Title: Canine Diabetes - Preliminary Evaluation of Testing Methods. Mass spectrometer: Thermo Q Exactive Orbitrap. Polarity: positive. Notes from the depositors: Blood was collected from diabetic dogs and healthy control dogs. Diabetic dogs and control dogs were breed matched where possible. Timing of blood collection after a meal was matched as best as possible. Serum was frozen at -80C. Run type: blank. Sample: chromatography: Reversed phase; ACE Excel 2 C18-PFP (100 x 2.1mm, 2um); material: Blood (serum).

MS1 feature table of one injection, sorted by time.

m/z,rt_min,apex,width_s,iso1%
83.5168,8.83,2.5e5,5,-
90.5065,8.83,2.0e5,1,-
77.9985,8.83,1.8e5,6,-
197.1148,8.83,1.2e5,5,-
88.5088,8.83,9.6e4,2,-
182.1900,8.84,1.1e5,3,-
90.0085,8.84,1.1e5,33,-
88.0756,8.84,2.5e5,4,-
83.5168,8.84,2.4e5,1,-
73.5316,8.84,1.4e5,2,-
285.1302,8.84,1.2e5,3,-
211.1321,8.85,1.2e5,4,-
79.0178,8.85,3.3e5,5,-
90.5067,8.85,2.2e5,2,-
251.1247,8.85,2.0e5,2,-
202.1433,8.85,9.7e4,2,-
179.0632,8.86,3.3e5,3,12
188.1274,8.86,9.2e4,2,-
73.5316,8.87,1.6e5,2,-
220.1153,8.87,1.3e5,2,32
82.0221,8.87,6.8e5,5,-
101.9255,8.87,9.3e4,2,-
83.5168,8.88,2.5e5,3,-
245.1376,8.88,2.5e5,2,14
171.5644,8.88,1.5e5,2,-
88.0756,8.89,2.6e5,4,-
90.5066,8.90,2.1e5,1,-
217.1064,8.91,6.4e5,3,11
169.0568,8.91,1.5e5,3,-
83.5168,8.91,2.6e5,2,-
234.1329,8.91,2.2e5,2,-
186.0183,8.91,1.8e5,88,-
91.5044,8.91,1.0e5,4,-
271.1144,8.92,4.5e5,2,14
345.2260,8.92,1.2e5,2,-
201.0955,8.92,1.2e5,2,-
88.5089,8.92,1.0e5,6,-
79.0178,8.92,3.1e5,1,-
90.5067,8.92,2.5e5,1,-
363.2364,8.92,1.9e5,3,22
